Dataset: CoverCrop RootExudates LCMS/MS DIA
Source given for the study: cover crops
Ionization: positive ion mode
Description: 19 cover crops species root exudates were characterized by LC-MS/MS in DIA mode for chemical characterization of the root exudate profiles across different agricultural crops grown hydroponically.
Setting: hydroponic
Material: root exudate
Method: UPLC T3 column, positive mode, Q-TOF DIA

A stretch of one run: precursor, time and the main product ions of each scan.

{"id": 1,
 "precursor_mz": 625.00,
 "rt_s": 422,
 "MZ": [270.2434, 116.0711, 330.2644, 271.2470, 331.2681, 117.0737, 74.0605, 352.2464, 374.2279, 272.2480, 102.0555],
 "I": [100, 69, 49, 16, 9, 3, 3, 2, 2, 1, 1]}

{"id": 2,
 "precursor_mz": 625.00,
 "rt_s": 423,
 "MZ": [270.2436, 116.0710, 330.2644, 271.2468, 331.2685, 117.0741, 74.0604, 352.2466, 272.2494, 357.2045, 374.2279],
 "I": [100, 68, 50, 17, 9, 3, 2, 2, 1, 1, 1]}

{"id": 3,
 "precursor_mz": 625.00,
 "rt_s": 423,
 "MZ": [270.2431, 116.0709, 330.2643, 271.2464, 331.2684, 117.0747, 357.2041, 74.0604, 272.2497],
 "I": [100, 69, 51, 17, 10, 3, 3, 2, 2]}

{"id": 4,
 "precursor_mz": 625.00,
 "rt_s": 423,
 "MZ": [270.2432, 116.0708, 330.2653, 271.2456, 357.2042, 331.2679, 117.0737, 240.2328, 74.0603, 358.2073, 272.2567, 429.1888],
 "I": [100, 71, 24, 14, 7, 6, 3, 2, 2, 1, 1, 1]}

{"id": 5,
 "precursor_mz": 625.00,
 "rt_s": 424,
 "MZ": [270.2436, 116.0710, 330.2646, 240.2332, 357.2042, 271.2467, 331.2679, 358.2074, 241.2358, 429.1892, 117.0733, 74.0606, 389.2495, 265.1074],
 "I": [100, 67, 54, 32, 30, 18, 11, 6, 5, 5, 4, 3, 3, 3]}

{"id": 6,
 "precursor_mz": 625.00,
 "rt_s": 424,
 "MZ": [240.2331, 270.2436, 116.0710, 330.2647, 357.2046, 241.2364, 271.2472, 365.2781, 511.1588, 265.1079, 358.2079, 331.2681, 429.1896, 445.2709],
 "I": [100, 66, 43, 33, 32, 17, 12, 11, 8, 7, 6, 6, 5, 5]}

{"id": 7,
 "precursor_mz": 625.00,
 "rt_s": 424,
 "MZ": [240.2330, 270.2432, 241.2362, 116.0710, 357.2046, 365.2780, 330.2647, 511.1586, 265.1076, 345.2517, 207.0657, 183.1749, 271.2469, 307.2725],
 "I": [100, 19, 18, 12, 12, 12, 10, 9, 7, 4, 4, 4, 3, 3]}

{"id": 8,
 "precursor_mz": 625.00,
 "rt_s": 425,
 "MZ": [240.2323, 241.2366, 365.2780, 511.1585, 270.2431, 265.1075, 116.0707, 357.2035, 330.2646, 345.2515, 183.1747, 207.0660, 307.2723, 149.0241],
 "I": [100, 13, 13, 10, 9, 8, 6, 5, 5, 4, 4, 4, 3, 3]}

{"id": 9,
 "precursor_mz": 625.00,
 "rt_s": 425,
 "MZ": [240.2332, 241.2362, 365.2782, 511.1582, 265.1078, 270.2431, 343.1884, 183.1752, 207.0659, 345.2515, 116.0705, 317.1845, 357.2041, 330.2644],
 "I": [100, 19, 12, 11, 8, 6, 5, 4, 4, 4, 4, 3, 3, 3]}

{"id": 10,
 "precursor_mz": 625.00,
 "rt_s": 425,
 "MZ": [240.2331, 241.2361, 511.1583, 343.1885, 317.1844, 365.2782, 265.1079, 270.2427, 207.0658, 439.3580, 183.1748, 116.0704, 149.0238, 345.2519],
 "I": [100, 17, 14, 12, 11, 11, 10, 6, 5, 4, 4, 4, 4, 4]}

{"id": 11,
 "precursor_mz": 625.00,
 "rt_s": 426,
 "MZ": [240.2328, 317.1841, 343.1884, 511.1583, 241.2356, 265.1078, 365.2786, 439.3571, 270.2424, 318.1865, 207.0661, 344.1917, 509.1431, 149.0236],
 "I": [100, 39, 30, 16, 16, 12, 10, 7, 7, 6, 6, 6, 6, 5]}

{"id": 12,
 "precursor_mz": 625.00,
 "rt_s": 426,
 "MZ": [317.1844, 240.2330, 343.1885, 318.1874, 511.1581, 303.2037, 265.1079, 344.1924, 241.2365, 309.1314, 439.3579, 270.2426, 207.0661, 509.1427],
 "I": [100, 84, 67, 18, 17, 15, 14, 13, 13, 11, 11, 10, 9, 9]}

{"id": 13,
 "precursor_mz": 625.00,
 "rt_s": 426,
 "MZ": [317.1838, 343.1883, 240.2326, 303.2045, 318.1870, 344.1911, 309.1309, 265.1077, 511.1576, 207.0654, 270.2423, 509.1419, 149.0235, 425.1590],
 "I": [100, 61, 30, 24, 17, 12, 11, 10, 9, 7, 7, 7, 7, 6]}

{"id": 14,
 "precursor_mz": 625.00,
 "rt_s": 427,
 "MZ": [317.1839, 343.1882, 303.2045, 318.1871, 240.2329, 344.1918, 309.1317, 511.1571, 265.1077, 207.0658, 149.0234, 91.0545, 304.2078, 222.1279],
 "I": [100, 59, 40, 17, 13, 12, 12, 10, 10, 8, 8, 7, 7, 7]}

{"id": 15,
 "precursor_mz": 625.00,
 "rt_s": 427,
 "MZ": [317.1839, 303.2046, 343.1884, 511.1579, 265.1071, 318.1869, 207.0658, 149.0238, 309.1317, 344.1919, 304.2071, 335.1835, 565.2213, 137.0657],
 "I": [100, 65, 60, 21, 17, 17, 13, 13, 13, 13, 12, 11, 9, 9]}

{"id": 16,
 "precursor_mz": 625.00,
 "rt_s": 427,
 "MZ": [303.2050, 317.1843, 343.1885, 511.1581, 265.1078, 565.2211, 207.0655, 149.0238, 335.1852, 304.2080, 421.1111, 318.1875, 339.1574, 373.1989],
 "I": [100, 85, 60, 48, 34, 26, 24, 23, 21, 17, 17, 15, 14, 14]}

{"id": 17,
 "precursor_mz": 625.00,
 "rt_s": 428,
 "MZ": [303.2050, 511.1579, 317.1841, 265.1080, 343.1884, 149.0240, 565.2225, 207.0657, 421.1113, 335.1851, 451.1003, 304.2077, 339.1576, 512.1620],
 "I": [100, 69, 53, 51, 40, 33, 33, 32, 24, 23, 21, 18, 18, 17]}

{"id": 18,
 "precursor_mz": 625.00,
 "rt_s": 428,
 "MZ": [511.1576, 303.2046, 265.1076, 207.0657, 149.0237, 565.2233, 317.1837, 451.0998, 343.1873, 421.1113, 512.1617, 311.1473, 335.1842, 279.0940],
 "I": [100, 96, 71, 46, 44, 34, 30, 28, 27, 25, 24, 21, 21, 19]}

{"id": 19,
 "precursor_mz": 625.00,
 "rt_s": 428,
 "MZ": [511.1574, 265.1070, 303.2038, 207.0657, 149.0236, 311.1478, 451.1001, 512.1619, 565.2242, 425.1612, 84.9602, 279.0937, 201.0469, 421.1107],
 "I": [100, 73, 63, 52, 50, 37, 30, 25, 23, 23, 22, 21, 21, 18]}

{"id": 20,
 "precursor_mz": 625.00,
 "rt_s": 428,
 "MZ": [511.1577, 265.1075, 311.1469, 207.0657, 149.0238, 425.1595, 303.2040, 84.9600, 371.1835, 279.0937, 451.1007, 201.0468, 512.1605, 254.2102],
 "I": [100, 79, 57, 57, 53, 44, 42, 30, 28, 27, 26, 24, 23, 22]}

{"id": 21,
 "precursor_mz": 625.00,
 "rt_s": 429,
 "MZ": [511.1577, 265.1075, 311.1474, 207.0655, 425.1598, 149.0243, 371.1837, 279.0940, 84.9599, 201.0464, 395.1702, 303.2025, 373.1988, 623.3968],
 "I": [100, 91, 74, 69, 66, 57, 44, 42, 38, 35, 27, 26, 25, 23]}

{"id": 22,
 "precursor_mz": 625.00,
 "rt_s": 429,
 "MZ": [511.1573, 265.1076, 425.1619, 311.1483, 207.0655, 373.1987, 149.0238, 371.1835, 84.9603, 201.0471, 279.0936, 395.1682, 270.2426, 333.2054],
 "I": [100, 88, 84, 79, 64, 62, 57, 56, 47, 46, 43, 39, 36, 27]}

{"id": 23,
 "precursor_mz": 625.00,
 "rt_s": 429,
 "MZ": [373.1992, 511.1572, 265.1076, 425.1613, 207.0659, 311.1480, 371.1836, 149.0236, 279.0943, 201.0472, 84.9598, 395.1691, 333.2051, 374.2042],
 "I": [100, 65, 58, 45, 42, 40, 38, 36, 33, 33, 30, 28, 21, 21]}

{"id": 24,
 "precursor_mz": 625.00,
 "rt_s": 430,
 "MZ": [373.1987, 511.1580, 265.1079, 207.0660, 100.0759, 374.2035, 425.1627, 272.2574, 149.0242, 395.1735, 84.9600, 201.0466, 279.0935, 371.1832],
 "I": [100, 34, 29, 22, 21, 20, 19, 19, 17, 17, 17, 15, 15, 15]}

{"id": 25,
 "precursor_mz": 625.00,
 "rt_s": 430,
 "MZ": [373.1992, 100.0761, 272.2582, 374.2032, 511.1577, 265.1076, 207.0659, 279.0945, 395.1750, 201.0481, 84.9600, 149.0238, 433.2766, 333.2056],
 "I": [100, 27, 22, 22, 20, 19, 14, 12, 11, 11, 11, 10, 10, 9]}

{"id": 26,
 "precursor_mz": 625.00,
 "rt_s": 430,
 "MZ": [373.1992, 100.0762, 272.2589, 374.2027, 511.1588, 265.1075, 207.0659, 84.9604, 433.2768, 353.1584, 201.0472, 304.2045, 149.0237, 279.0945],
 "I": [100, 31, 30, 21, 15, 14, 11, 11, 10, 9, 9, 9, 9, 9]}

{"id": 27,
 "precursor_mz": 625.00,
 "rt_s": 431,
 "MZ": [373.1990, 214.2534, 100.0761, 272.2587, 374.2029, 353.1568, 311.1473, 265.1082, 511.1578, 207.0656, 84.9602, 304.2041, 279.0939, 433.2760],
 "I": [100, 40, 35, 32, 19, 16, 13, 13, 12, 11, 11, 11, 9, 9]}

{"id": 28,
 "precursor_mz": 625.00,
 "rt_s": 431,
 "MZ": [214.2532, 373.1987, 100.0759, 272.2585, 353.1577, 215.2570, 311.1473, 374.2032, 265.1072, 207.0657, 84.9599, 201.0468, 304.2035, 511.1580],
 "I": [100, 65, 24, 22, 20, 16, 14, 13, 11, 10, 9, 9, 8, 8]}

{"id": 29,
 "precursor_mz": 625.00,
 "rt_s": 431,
 "MZ": [214.2537, 373.1991, 215.2574, 353.1573, 100.0758, 311.1479, 272.2586, 207.0663, 279.0940, 265.1080, 357.2056, 201.0475, 84.9600, 519.1857],
 "I": [100, 21, 16, 10, 8, 7, 7, 6, 5, 5, 5, 5, 4, 4]}

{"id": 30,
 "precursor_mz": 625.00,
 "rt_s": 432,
 "MZ": [214.2536, 215.2567, 373.1989, 353.1579, 311.1472, 207.0659, 149.0240, 84.9600, 100.0763, 279.0942, 357.2061, 359.2207, 201.0463, 265.1084],
 "I": [100, 16, 9, 7, 5, 4, 4, 4, 4, 4, 4, 3, 3, 3]}

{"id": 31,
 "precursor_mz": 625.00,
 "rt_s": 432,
 "MZ": [214.2536, 215.2569, 359.2204, 84.9599, 149.0237, 207.0660, 353.1576, 373.1988, 425.1631, 265.1081, 201.0475, 279.0933, 357.2060, 519.1848],
 "I": [100, 16, 5, 5, 5, 5, 5, 4, 4, 4, 4, 4, 4, 4]}

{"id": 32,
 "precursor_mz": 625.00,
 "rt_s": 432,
 "MZ": [214.2535, 215.2568, 359.2195, 301.1895, 149.0240, 207.0655, 84.9605, 201.0476, 511.1582, 519.1838, 279.0940, 425.1637, 265.1087, 357.2054],
 "I": [100, 16, 8, 7, 6, 6, 5, 5, 5, 5, 5, 5, 4, 4]}

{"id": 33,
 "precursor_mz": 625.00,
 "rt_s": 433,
 "MZ": [214.2534, 301.1890, 215.2568, 359.2196, 511.1589, 207.0662, 149.0240, 201.0471, 84.9603, 279.0938, 519.1845, 425.1676, 265.1085, 473.1460],
 "I": [100, 37, 14, 12, 11, 9, 9, 8, 8, 8, 8, 7, 7, 6]}

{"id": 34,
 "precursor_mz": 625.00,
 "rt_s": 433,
 "MZ": [301.1889, 214.2534, 302.1925, 511.1580, 423.3629, 519.1855, 207.0651, 149.0239, 359.2191, 279.0939, 491.2381, 84.9596, 201.0465, 215.2570],
 "I": [100, 57, 18, 12, 10, 9, 9, 9, 9, 8, 8, 8, 8, 7]}

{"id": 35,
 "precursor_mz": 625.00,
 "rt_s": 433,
 "MZ": [301.1892, 302.1923, 214.2534, 491.2381, 423.3624, 441.3722, 511.1586, 115.0515, 599.3944, 207.0659, 197.1294, 519.1846, 149.0241, 219.1103],
 "I": [100, 17, 16, 14, 11, 11, 6, 6, 5, 5, 4, 4, 4, 4]}

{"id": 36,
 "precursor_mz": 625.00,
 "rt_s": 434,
 "MZ": [301.1894, 491.2377, 441.3733, 423.3626, 302.1930, 599.3943, 442.3769, 492.2414, 214.2539, 115.0515, 424.3660, 299.1837, 197.1295, 617.4048],
 "I": [100, 25, 22, 18, 18, 10, 7, 6, 6, 5, 5, 5, 5, 4]}

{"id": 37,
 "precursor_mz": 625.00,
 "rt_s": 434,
 "MZ": [301.1890, 491.2374, 441.3727, 423.3622, 599.3942, 302.1925, 442.3763, 424.3660, 492.2404, 617.4045, 600.3977, 299.1833, 115.0512, 405.3515],
 "I": [100, 44, 43, 35, 20, 17, 13, 11, 10, 9, 8, 7, 5, 5]}

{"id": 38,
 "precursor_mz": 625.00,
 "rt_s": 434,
 "MZ": [301.1892, 491.2372, 441.3730, 423.3623, 599.3943, 442.3764, 302.1926, 424.3658, 492.2404, 617.4048, 600.3980, 299.1835, 405.3519, 581.3834],
 "I": [100, 69, 67, 55, 33, 21, 18, 16, 16, 15, 13, 10, 8, 7]}

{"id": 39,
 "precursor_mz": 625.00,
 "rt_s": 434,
 "MZ": [491.2370, 301.1890, 441.3728, 423.3624, 599.3943, 442.3764, 492.2405, 424.3661, 617.4051, 600.3983, 302.1928, 299.1834, 405.3517, 581.3834],
 "I": [100, 92, 91, 71, 44, 28, 23, 22, 20, 17, 16, 13, 10, 9]}

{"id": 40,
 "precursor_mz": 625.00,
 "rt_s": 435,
 "MZ": [491.2369, 441.3727, 423.3622, 301.1891, 599.3942, 442.3761, 492.2404, 424.3656, 617.4047, 600.3979, 299.1837, 302.1925, 405.3520, 228.2691],
 "I": [100, 90, 71, 63, 43, 27, 22, 21, 20, 16, 12, 11, 10, 9]}

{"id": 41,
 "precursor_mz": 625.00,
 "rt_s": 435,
 "MZ": [491.2374, 441.3730, 423.3627, 301.1892, 599.3949, 442.3766, 492.2411, 228.2694, 424.3661, 617.4055, 600.3982, 299.1837, 453.1736, 405.3521],
 "I": [100, 86, 67, 45, 41, 26, 23, 20, 20, 19, 15, 11, 9, 9]}

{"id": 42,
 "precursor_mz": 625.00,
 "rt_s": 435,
 "MZ": [491.2376, 441.3728, 423.3625, 228.2692, 599.3950, 301.1896, 442.3766, 492.2411, 424.3658, 617.4050, 600.3974, 453.1743, 431.2615, 299.1840],
 "I": [100, 74, 59, 39, 37, 32, 23, 22, 17, 16, 13, 12, 11, 9]}

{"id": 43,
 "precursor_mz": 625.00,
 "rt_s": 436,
 "MZ": [491.2379, 228.2691, 441.3729, 423.3623, 599.3948, 431.2609, 301.1895, 492.2409, 442.3762, 242.2850, 424.3658, 505.3344, 357.2023, 617.4058],
 "I": [100, 68, 66, 54, 34, 24, 24, 22, 21, 19, 16, 16, 15, 15]}

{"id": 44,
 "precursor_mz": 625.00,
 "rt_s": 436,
 "MZ": [228.2695, 491.2388, 441.3735, 431.2625, 242.2852, 423.3632, 505.3351, 599.3958, 357.2029, 511.1588, 492.2416, 301.1892, 207.0667, 442.3776],
 "I": [100, 86, 57, 55, 53, 49, 33, 28, 25, 24, 17, 16, 16, 16]}

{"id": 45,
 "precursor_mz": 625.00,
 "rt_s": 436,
 "MZ": [228.2695, 431.2615, 242.2853, 505.3352, 491.2384, 511.1582, 441.3735, 423.3628, 357.2027, 495.1275, 303.2043, 279.0943, 207.0655, 149.0236],
 "I": [100, 99, 93, 55, 52, 47, 35, 29, 28, 28, 24, 22, 22, 20]}

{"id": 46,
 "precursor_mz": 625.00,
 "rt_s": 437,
 "MZ": [431.2617, 242.2852, 495.1267, 505.3351, 228.2696, 511.1576, 357.2028, 303.2039, 207.0663, 432.2654, 279.0948, 149.0238, 84.9601, 201.0466],
 "I": [100, 66, 62, 53, 51, 46, 25, 24, 23, 21, 19, 19, 19, 19]}

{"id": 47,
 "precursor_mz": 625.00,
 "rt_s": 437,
 "MZ": [495.1270, 431.2623, 505.3354, 511.1585, 242.2852, 496.1308, 357.2029, 228.2691, 432.2652, 180.1387, 207.0669, 149.0243, 303.2041, 84.9600],
 "I": [100, 92, 49, 38, 35, 23, 21, 21, 20, 19, 16, 16, 16, 16]}

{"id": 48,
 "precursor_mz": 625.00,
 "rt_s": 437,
 "MZ": [495.1269, 431.2620, 505.3352, 511.1578, 496.1298, 180.1387, 357.2037, 432.2658, 152.1434, 149.0237, 242.2852, 207.0662, 320.2195, 84.9600],
 "I": [100, 72, 36, 23, 23, 22, 18, 15, 11, 11, 11, 11, 10, 9]}

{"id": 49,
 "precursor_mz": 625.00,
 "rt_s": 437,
 "MZ": [495.1267, 431.2620, 505.3353, 496.1304, 180.1388, 357.2040, 511.1574, 320.2202, 432.2654, 152.1436, 149.0240, 207.0659, 506.3400, 84.9601],
 "I": [100, 64, 37, 24, 23, 23, 18, 13, 13, 13, 9, 8, 8, 8]}

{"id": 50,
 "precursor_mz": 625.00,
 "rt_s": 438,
 "MZ": [495.1264, 431.2621, 505.3350, 357.2037, 180.1387, 496.1299, 511.1575, 432.2654, 152.1438, 320.2200, 506.3377, 149.0235, 84.9602, 358.2086],
 "I": [100, 75, 43, 35, 25, 23, 15, 15, 14, 12, 10, 8, 8, 8]}

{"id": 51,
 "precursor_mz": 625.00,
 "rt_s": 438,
 "MZ": [431.2625, 495.1274, 357.2042, 505.3356, 180.1390, 496.1310, 432.2661, 511.1581, 506.3386, 358.2076, 320.2203, 152.1436, 116.1076, 84.9603],
 "I": [100, 100, 65, 61, 25, 24, 21, 17, 15, 13, 13, 12, 10, 10]}

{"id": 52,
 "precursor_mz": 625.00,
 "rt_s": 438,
 "MZ": [431.2616, 357.2036, 505.3349, 495.1266, 432.2646, 506.3386, 358.2075, 496.1303, 116.1075, 180.1388, 511.1572, 569.2023, 84.9601, 400.2096],
 "I": [100, 82, 67, 63, 20, 17, 16, 14, 14, 13, 12, 10, 9, 8]}

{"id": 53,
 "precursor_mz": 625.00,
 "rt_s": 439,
 "MZ": [431.2624, 357.2041, 505.3361, 495.1273, 432.2655, 506.3389, 358.2072, 400.2106, 116.1071, 569.2053, 84.9602, 511.1587, 279.0946, 401.3160],
 "I": [100, 88, 73, 31, 21, 18, 18, 13, 13, 11, 8, 8, 7, 7]}

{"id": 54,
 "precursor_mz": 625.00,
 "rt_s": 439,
 "MZ": [431.2622, 357.2034, 505.3356, 432.2655, 506.3390, 358.2067, 400.2096, 495.1275, 116.1077, 569.2050, 262.1783, 84.9602, 279.0951, 207.0667],
 "I": [100, 89, 83, 21, 19, 17, 15, 14, 13, 12, 8, 8, 8, 7]}

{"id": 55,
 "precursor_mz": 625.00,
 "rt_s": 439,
 "MZ": [431.2622, 505.3353, 357.2034, 506.3390, 432.2649, 358.2068, 400.2101, 569.2051, 116.1074, 262.1780, 201.0469, 84.9602, 279.0947, 617.3147],
 "I": [100, 95, 81, 22, 22, 17, 15, 15, 9, 9, 9, 8, 8, 7]}

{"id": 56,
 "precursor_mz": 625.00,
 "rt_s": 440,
 "MZ": [505.3358, 431.2624, 357.2036, 506.3397, 432.2664, 569.2052, 358.2077, 400.2098, 272.2591, 560.2480, 262.1783, 265.1097, 84.9599, 617.3159],
 "I": [100, 95, 66, 24, 20, 18, 12, 11, 10, 10, 9, 7, 7, 7]}

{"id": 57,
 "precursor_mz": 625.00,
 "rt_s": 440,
 "MZ": [505.3357, 431.2623, 357.2035, 506.3389, 569.2042, 432.2654, 560.2497, 272.2584, 358.2074, 511.1584, 265.1080, 84.9604, 597.2891, 207.0659],
 "I": [100, 75, 49, 24, 18, 15, 11, 11, 10, 7, 7, 7, 7, 6]}

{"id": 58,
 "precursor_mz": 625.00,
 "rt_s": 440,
 "MZ": [505.3351, 431.2621, 357.2038, 506.3388, 569.2032, 432.2651, 272.2587, 511.1584, 560.2478, 358.2080, 597.2899, 265.1076, 207.0663, 84.9602],
 "I": [100, 66, 42, 25, 19, 13, 11, 10, 10, 9, 8, 7, 6, 6]}

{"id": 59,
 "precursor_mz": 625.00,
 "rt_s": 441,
 "MZ": [505.3354, 431.2623, 357.2040, 506.3390, 511.1584, 569.2029, 358.2076, 432.2657, 560.2474, 265.1082, 272.2593, 207.0661, 597.2894, 149.0239],
 "I": [100, 50, 49, 24, 23, 17, 10, 10, 10, 9, 9, 8, 7, 6]}

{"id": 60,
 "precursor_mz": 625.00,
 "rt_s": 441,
 "MZ": [505.3352, 357.2039, 511.1582, 431.2621, 506.3387, 512.1614, 569.2027, 358.2075, 265.1078, 207.0656, 560.2472, 149.0237, 432.2656, 597.2886],
 "I": [100, 67, 61, 38, 24, 15, 15, 14, 13, 11, 9, 9, 8, 6]}

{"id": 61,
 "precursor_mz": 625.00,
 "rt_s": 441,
 "MZ": [511.1581, 505.3354, 357.2043, 512.1617, 431.2619, 506.3390, 265.1079, 358.2076, 207.0656, 149.0236, 355.0823, 569.2025, 471.1660, 189.0555],
 "I": [100, 70, 68, 26, 22, 17, 16, 14, 12, 10, 9, 9, 8, 7]}

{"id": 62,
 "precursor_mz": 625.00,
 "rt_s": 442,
 "MZ": [511.1582, 357.2041, 505.3352, 512.1619, 265.1078, 207.0659, 431.2618, 506.3387, 358.2075, 149.0238, 355.0820, 471.1659, 189.0553, 297.0402],
 "I": [100, 51, 43, 27, 15, 11, 11, 11, 10, 10, 10, 9, 8, 7]}

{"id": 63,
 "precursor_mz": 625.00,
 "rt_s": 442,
 "MZ": [511.1578, 357.2042, 505.3351, 512.1628, 265.1078, 207.0658, 149.0239, 355.0819, 471.1658, 189.0552, 297.0402, 358.2076, 506.3387, 431.2620],
 "I": [100, 46, 39, 23, 18, 14, 13, 13, 12, 10, 10, 9, 9, 8]}

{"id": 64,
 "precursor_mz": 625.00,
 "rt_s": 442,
 "MZ": [511.1579, 357.2043, 505.3354, 512.1604, 265.1078, 207.0660, 355.0817, 471.1663, 149.0237, 189.0551, 297.0403, 506.3388, 358.2079, 321.1346],
 "I": [100, 31, 31, 23, 16, 12, 11, 10, 10, 8, 8, 7, 6, 6]}

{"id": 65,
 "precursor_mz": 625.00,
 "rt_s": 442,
 "MZ": [511.1582, 505.3357, 512.1609, 357.2043, 265.1079, 207.0660, 355.0818, 149.0237, 471.1656, 189.0554, 506.3394, 297.0402, 321.1349, 413.1240],
 "I": [100, 29, 22, 20, 13, 10, 9, 9, 8, 7, 7, 7, 5, 4]}

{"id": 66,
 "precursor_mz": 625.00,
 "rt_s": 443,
 "MZ": [511.1585, 505.3354, 512.1619, 357.2042, 265.1080, 207.0658, 149.0239, 506.3388, 355.0818, 471.1661, 189.0552, 297.0406, 321.1346, 513.1638],
 "I": [100, 41, 26, 18, 15, 11, 10, 10, 9, 9, 8, 7, 6, 5]}

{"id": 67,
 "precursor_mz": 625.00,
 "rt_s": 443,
 "MZ": [511.1585, 505.3358, 512.1619, 357.2042, 265.1082, 506.3387, 207.0659, 149.0239, 355.0818, 471.1660, 189.0555, 297.0404, 321.1349, 513.1650],
 "I": [100, 58, 25, 15, 15, 13, 11, 9, 9, 8, 7, 6, 5, 5]}

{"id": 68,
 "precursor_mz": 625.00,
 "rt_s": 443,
 "MZ": [511.1583, 505.3354, 512.1619, 506.3386, 265.1077, 207.0659, 357.2041, 149.0236, 355.0820, 471.1665, 189.0555, 297.0393, 569.2010, 431.2613],
 "I": [100, 80, 25, 20, 15, 12, 11, 10, 8, 7, 6, 5, 5, 5]}

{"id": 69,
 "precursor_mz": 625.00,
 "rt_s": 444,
 "MZ": [511.1584, 505.3358, 512.1622, 506.3392, 265.1080, 207.0663, 149.0240, 355.0820, 357.2041, 189.0555, 471.1666, 222.1284, 297.0403, 569.2006],
 "I": [100, 82, 26, 19, 15, 13, 11, 8, 7, 7, 7, 6, 6, 6]}

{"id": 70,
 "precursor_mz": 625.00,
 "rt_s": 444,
 "MZ": [511.1580, 505.3350, 512.1614, 265.1077, 506.3387, 207.0658, 149.0238, 355.0814, 189.0553, 471.1654, 297.0397, 222.1279, 453.1159, 413.1238],
 "I": [100, 50, 26, 14, 13, 11, 10, 9, 7, 7, 6, 6, 5, 5]}

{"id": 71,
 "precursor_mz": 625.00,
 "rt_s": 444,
 "MZ": [511.1581, 505.3352, 512.1616, 265.1079, 207.0658, 149.0237, 355.0818, 471.1656, 506.3385, 189.0554, 297.0401, 453.1162, 413.1237, 513.1633],
 "I": [100, 31, 27, 14, 11, 11, 10, 8, 8, 7, 7, 5, 5, 5]}

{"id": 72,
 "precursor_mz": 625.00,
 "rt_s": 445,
 "MZ": [511.1585, 512.1614, 505.3352, 265.1077, 207.0658, 355.0817, 149.0239, 471.1658, 189.0551, 297.0397, 453.1160, 413.1236, 506.3390, 513.1638],
 "I": [100, 29, 23, 14, 12, 12, 12, 9, 8, 8, 6, 6, 5, 5]}

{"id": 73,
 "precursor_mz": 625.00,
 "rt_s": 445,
 "MZ": [511.1582, 512.1619, 505.3353, 265.1077, 207.0659, 355.0816, 149.0237, 471.1659, 189.0552, 297.0401, 453.1155, 413.1239, 506.3391, 513.1634],
 "I": [100, 22, 17, 14, 12, 12, 11, 9, 9, 8, 6, 5, 4, 3]}

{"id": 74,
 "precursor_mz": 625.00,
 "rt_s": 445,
 "MZ": [511.1580, 512.1631, 505.3351, 265.1076, 355.0817, 207.0657, 149.0238, 471.1656, 297.0400, 189.0552, 453.1155, 413.1233, 513.1667, 506.3383],
 "I": [100, 20, 13, 13, 11, 11, 10, 8, 8, 7, 5, 5, 4, 3]}

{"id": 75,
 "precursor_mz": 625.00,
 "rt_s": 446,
 "MZ": [511.1587, 512.1619, 505.3354, 265.1079, 207.0660, 355.0818, 149.0239, 471.1661, 189.0556, 297.0400, 453.1157, 413.1240, 513.1635, 511.3868],
 "I": [100, 29, 15, 14, 12, 11, 11, 10, 8, 8, 6, 6, 5, 4]}

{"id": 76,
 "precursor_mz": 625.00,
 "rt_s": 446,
 "MZ": [511.1587, 512.1619, 505.3352, 265.1081, 207.0658, 149.0239, 355.0821, 471.1664, 189.0553, 297.0398, 413.1246, 453.1158, 513.1646, 506.3388],
 "I": [100, 26, 15, 13, 11, 11, 10, 8, 7, 6, 5, 5, 5, 4]}

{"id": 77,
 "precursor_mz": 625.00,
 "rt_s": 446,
 "MZ": [511.1581, 512.1616, 505.3352, 265.1079, 207.0659, 149.0239, 355.0820, 471.1653, 189.0554, 297.0406, 413.1234, 549.3607, 453.1155, 429.1891],
 "I": [100, 25, 18, 12, 12, 11, 9, 7, 6, 6, 5, 5, 5, 4]}

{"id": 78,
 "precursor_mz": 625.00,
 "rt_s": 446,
 "MZ": [511.1580, 512.1615, 505.3352, 207.0659, 149.0237, 265.1080, 355.0817, 429.1891, 549.3607, 297.0398, 471.1657, 189.0549, 506.3393, 413.1245],
 "I": [100, 25, 23, 14, 14, 13, 8, 8, 7, 6, 6, 6, 5, 5]}

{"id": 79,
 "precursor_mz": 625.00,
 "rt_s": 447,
 "MZ": [511.1577, 512.1615, 505.3346, 207.0658, 149.0237, 265.1078, 429.1887, 549.3611, 355.0812, 333.1702, 189.0551, 229.0477, 471.1664, 297.0404],
 "I": [100, 25, 23, 16, 15, 15, 9, 8, 8, 8, 6, 6, 6, 6]}

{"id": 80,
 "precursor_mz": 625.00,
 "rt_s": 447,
 "MZ": [511.1578, 512.1612, 505.3347, 207.0661, 265.1077, 149.0237, 355.0812, 333.1699, 549.3607, 429.1890, 189.0552, 453.1154, 209.1180, 297.0396],
 "I": [100, 25, 20, 15, 14, 14, 9, 8, 7, 7, 6, 6, 6, 6]}

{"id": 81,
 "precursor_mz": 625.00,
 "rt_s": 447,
 "MZ": [511.1580, 512.1617, 505.3344, 207.0659, 149.0235, 265.1079, 355.0823, 453.1150, 549.3602, 189.0554, 297.0396, 333.1679, 471.1657, 413.1239],
 "I": [100, 25, 13, 13, 13, 13, 9, 6, 6, 6, 6, 6, 6, 5]}

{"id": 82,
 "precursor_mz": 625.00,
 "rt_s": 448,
 "MZ": [511.1581, 512.1620, 149.0237, 265.1077, 207.0656, 505.3349, 355.0819, 453.1161, 189.0554, 471.1661, 297.0397, 413.1240, 549.3612, 302.2102],
 "I": [100, 26, 13, 13, 12, 11, 10, 7, 7, 6, 6, 5, 5, 5]}

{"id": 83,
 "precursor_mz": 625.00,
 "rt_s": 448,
 "MZ": [511.1576, 512.1610, 265.1080, 207.0657, 149.0236, 505.3351, 355.0812, 453.1154, 471.1647, 189.0557, 347.2675, 302.2098, 297.0399, 413.1243],
 "I": [100, 24, 12, 12, 11, 10, 10, 8, 7, 7, 7, 6, 6, 5]}

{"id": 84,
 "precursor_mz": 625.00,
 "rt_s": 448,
 "MZ": [511.1582, 512.1616, 265.1077, 207.0660, 149.0240, 505.3352, 355.0814, 347.2671, 453.1159, 471.1664, 189.0558, 302.2101, 297.0404, 613.2263],
 "I": [100, 24, 13, 12, 12, 9, 9, 9, 8, 7, 7, 6, 6, 6]}

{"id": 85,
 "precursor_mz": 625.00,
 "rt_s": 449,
 "MZ": [511.1584, 512.1619, 149.0238, 265.1078, 347.2678, 207.0660, 505.3356, 613.2272, 359.2668, 355.0819, 471.1670, 453.1164, 373.1992, 549.3608],
 "I": [100, 24, 14, 13, 13, 13, 12, 9, 9, 9, 8, 8, 8, 7]}

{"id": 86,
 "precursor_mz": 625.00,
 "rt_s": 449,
 "MZ": [511.1579, 512.1618, 359.2669, 265.1081, 613.2261, 505.3337, 347.2666, 207.0658, 149.0237, 373.1979, 593.3878, 84.9603, 549.3611, 279.0935],
 "I": [100, 23, 19, 16, 16, 16, 15, 15, 14, 11, 10, 9, 9, 9]}

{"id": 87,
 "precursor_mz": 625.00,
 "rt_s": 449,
 "MZ": [511.1583, 359.2674, 613.2258, 505.3350, 265.1082, 357.2061, 207.0656, 512.1620, 149.0238, 593.3877, 84.9602, 347.2674, 373.1989, 201.0471],
 "I": [100, 38, 35, 29, 24, 24, 24, 24, 23, 20, 19, 18, 18, 17]}

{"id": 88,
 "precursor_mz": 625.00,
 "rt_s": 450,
 "MZ": [511.1576, 613.2261, 359.2666, 98.9843, 357.2049, 505.3340, 593.3871, 265.1076, 84.9602, 207.0661, 279.0940, 149.0238, 201.0469, 503.3197],
 "I": [100, 76, 58, 56, 53, 50, 42, 40, 40, 38, 37, 33, 31, 29]}

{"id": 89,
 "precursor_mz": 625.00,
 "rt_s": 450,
 "MZ": [98.9844, 613.2262, 357.2051, 400.2095, 505.3339, 511.1584, 593.3873, 359.2673, 84.9600, 207.0663, 201.0477, 503.3190, 265.1078, 279.0944],
 "I": [100, 88, 70, 64, 62, 54, 51, 50, 49, 47, 44, 44, 43, 39]}

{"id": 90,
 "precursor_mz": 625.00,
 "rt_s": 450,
 "MZ": [98.9844, 400.2096, 613.2261, 357.2039, 505.3335, 84.9603, 279.0937, 201.0471, 593.3886, 503.3194, 207.0662, 265.1088, 149.0241, 569.2014],
 "I": [100, 76, 63, 53, 48, 44, 41, 41, 39, 38, 36, 36, 30, 28]}

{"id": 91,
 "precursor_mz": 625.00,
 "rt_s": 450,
 "MZ": [98.9842, 400.2100, 505.3350, 503.3191, 613.2267, 84.9603, 357.2046, 201.0474, 279.0938, 593.3861, 207.0661, 265.1084, 149.0239, 569.1997],
 "I": [100, 96, 52, 51, 51, 48, 48, 46, 44, 41, 38, 37, 31, 30]}
